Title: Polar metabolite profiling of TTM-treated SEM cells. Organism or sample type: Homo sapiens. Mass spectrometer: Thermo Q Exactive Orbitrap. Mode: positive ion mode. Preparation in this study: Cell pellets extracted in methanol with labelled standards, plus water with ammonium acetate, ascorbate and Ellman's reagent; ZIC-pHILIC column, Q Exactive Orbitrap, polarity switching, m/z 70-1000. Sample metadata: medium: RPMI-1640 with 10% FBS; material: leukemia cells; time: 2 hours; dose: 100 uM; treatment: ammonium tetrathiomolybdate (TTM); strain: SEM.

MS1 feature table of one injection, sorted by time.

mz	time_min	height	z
146.166	8.52	1.7e5	-
375.199	8.54	2.1e5	-
295.212	8.54	1.9e5	-
160.181	8.54	1.7e5	-
288.108	8.56	8.8e5	-
212.213	8.56	4.6e5	-
106.087	8.56	3.6e5	-
132.060	8.56	2.9e5	-
144.139	8.56	2.2e5	-
499.218	8.58	6.5e5	-
107.066	8.58	5.6e5	-
333.061	8.58	4.5e5	-
356.073	8.58	3.2e5	-
290.135	8.58	2.5e5	-
287.124	8.58	2.3e5	-
294.110	8.58	2.0e5	-
466.157	8.58	1.8e5	-
121.069	8.60	5.3e5	-
142.000	8.60	3.0e5	-
123.100	8.60	2.6e5	-
512.163	8.60	2.4e5	-
255.059	8.60	2.2e5	-
349.125	8.60	2.1e5	-
256.103	8.60	2.0e5	-
227.067	8.60	1.8e5	-
167.034	8.60	1.7e5	-
131.118	8.60	1.6e5	-
170.129	8.62	7.5e5	-
132.070	8.62	5.1e5	-
158.166	8.62	4.9e5	-
197.056	8.62	4.3e5	-
431.088	8.62	3.7e5	-
274.112	8.62	2.4e5	-
135.102	8.62	2.3e5	-
327.109	8.62	1.7e5	-
104.107	8.64	9.8e5	-
269.114	8.64	9.7e5	-
184.074	8.64	6.7e5	-
251.124	8.64	6.0e5	-
355.024	8.64	4.7e5	-
125.000	8.64	4.3e5	-
78.067	8.64	4.1e5	-
280.093	8.64	3.9e5	-
259.108	8.64	3.6e5	-
295.057	8.64	1.9e5	-
312.120	8.64	1.8e5	-
182.045	8.66	4.8e5	-
426.125	8.66	3.4e5	-
460.147	8.66	2.9e5	-
249.119	8.66	2.1e5	-
475.019	8.66	2.1e5	-
389.120	8.66	1.8e5	-
374.076	8.68	3.8e5	-
305.068	8.68	3.2e5	-
397.042	8.68	2.9e5	-
385.053	8.68	2.9e5	-
218.103	8.68	2.4e5	-
226.093	8.68	2.2e5	-
120.045	8.68	1.3e5	-
159.077	8.70	9.0e5	-
395.016	8.70	7.6e5	-
258.099	8.70	7.4e5	-
379.031	8.70	5.8e5	-
135.096	8.70	5.6e5	-
378.104	8.70	5.3e5	-
391.065	8.70	4.8e5	-
337.095	8.70	4.7e5	-
365.119	8.70	4.7e5	-
422.130	8.70	4.4e5	-
362.075	8.70	4.4e5	-
379.045	8.70	4.2e5	-
335.092	8.70	4.1e5	-
357.119	8.70	3.9e5	-
472.147	8.70	3.6e5	-
304.114	8.70	3.6e5	-
79.021	8.70	3.1e5	-
149.045	8.70	3.0e5	-
133.063	8.70	3.0e5	-
229.119	8.70	2.9e5	-
338.087	8.70	2.7e5	-
158.045	8.70	2.7e5	-
151.097	8.70	2.6e5	-
482.152	8.70	2.6e5	-
414.125	8.70	2.5e5	-
306.100	8.70	2.4e5	-
386.147	8.70	2.2e5	-
177.087	8.70	2.2e5	-
323.117	8.70	2.2e5	-
410.990	8.70	2.2e5	-
366.141	8.70	2.0e5	-
432.114	8.70	2.0e5	-
375.140	8.70	1.6e5	-
270.098	8.70	1.5e5	-
489.141	8.72	6.5e5	-
261.058	8.72	6.0e5	-
164.092	8.72	2.8e5	-
288.056	8.72	2.4e5	-
133.074	8.72	2.3e5	-
351.112	8.72	2.1e5	-
317.087	8.72	2.1e5	-
333.108	8.72	2.1e5	-
420.115	8.72	2.0e5	-
391.138	8.72	1.9e5	-
412.146	8.72	1.9e5	-
258.055	8.72	1.8e5	-
357.082	8.72	1.5e5	-
184.082	8.72	1.5e5	-
284.098	8.72	1.5e5	-
198.040	8.73	6.2e5	-
452.141	8.73	2.1e5	-
484.167	8.73	2.0e5	-
269.077	8.73	1.9e5	-
363.141	8.73	1.9e5	-
400.125	8.73	1.8e5	-
297.061	8.73	1.7e5	-
236.113	8.73	1.7e5	-
357.064	8.73	1.4e5	-
430.136	8.75	3.8e5	-
273.072	8.75	3.4e5	-
384.114	8.75	2.8e5	-
470.152	8.75	2.1e5	-
405.210	8.75	1.9e5	-
505.168	8.75	1.7e5	-
347.109	8.75	1.7e5	-
401.120	8.75	1.6e5	-
379.135	8.75	1.3e5	-
204.044	8.77	6.2e5	-
205.082	8.77	5.8e5	-
440.141	8.77	4.2e5	-
382.135	8.77	3.6e5	-
356.099	8.77	3.5e5	-
353.119	8.77	1.6e5	-
219.117	8.77	1.3e5	-
148.061	8.79	8.7e5	-
318.119	8.79	6.2e5	-
317.098	8.79	3.9e5	-
360.141	8.79	3.7e5	-
473.266	8.79	2.8e5	-
134.081	8.79	1.9e5	-
665.166	8.79	1.8e5	-
354.104	8.79	1.6e5	-
378.140	8.79	1.3e5	-
300.109	8.79	1.3e5	-
293.011	8.81	2.1e5	-
253.112	8.81	2.1e5	-
270.055	8.81	1.5e5	-
198.149	8.81	1.4e5	-
426.162	8.81	1.3e5	-
323.096	8.83	3.9e5	-
345.093	8.83	3.0e5	-
269.066	8.83	2.2e5	-
454.157	8.83	2.0e5	-
416.119	8.83	1.2e5	-
257.066	8.85	7.0e5	-
410.130	8.85	5.8e5	-
358.073	8.85	3.2e5	-
367.135	8.85	3.1e5	-
544.176	8.85	3.0e5	-
211.019	8.85	2.8e5	-
368.156	8.85	1.6e5	-
340.114	8.85	1.5e5	-
381.151	8.85	1.4e5	-
165.066	8.85	1.3e5	-
371.043	8.87	4.5e5	-
333.065	8.87	2.7e5	-
354.140	8.87	2.6e5	-
374.131	8.87	2.3e5	-
298.056	8.87	2.1e5	-
389.049	8.87	1.5e5	-
305.087	8.87	1.5e5	-
270.061	8.87	1.2e5	-
329.146	8.89	3.6e5	-
317.049	8.89	3.3e5	-
333.023	8.89	2.0e5	-
156.139	8.89	1.8e5	-
275.124	8.89	1.1e5	-
270.109	8.91	4.1e5	-
213.051	8.91	3.1e5	-
444.115	8.91	3.1e5	-
396.151	8.91	2.8e5	-
413.023	8.91	1.1e5	-
117.114	8.93	6.0e5	-
373.075	8.93	5.1e5	-
130.045	8.93	3.5e5	-
686.100	8.93	3.0e5	-
332.563	8.95	7.0e5	-
147.069	8.95	4.9e5	-
130.044	8.95	4.2e5	-
73.790	8.95	2.4e5	-
428.038	8.95	2.3e5	-
73.789	8.95	1.7e5	-
789.133	8.97	1.7e5	-
416.003	8.97	1.1e5	-
147.084	8.98	6.9e5	-
368.120	8.98	5.3e5	-
542.070	8.98	2.9e5	-
132.057	8.98	1.5e5	-
243.062	8.98	1.4e5	-
536.167	8.98	1.4e5	-
502.067	8.98	1.2e5	-
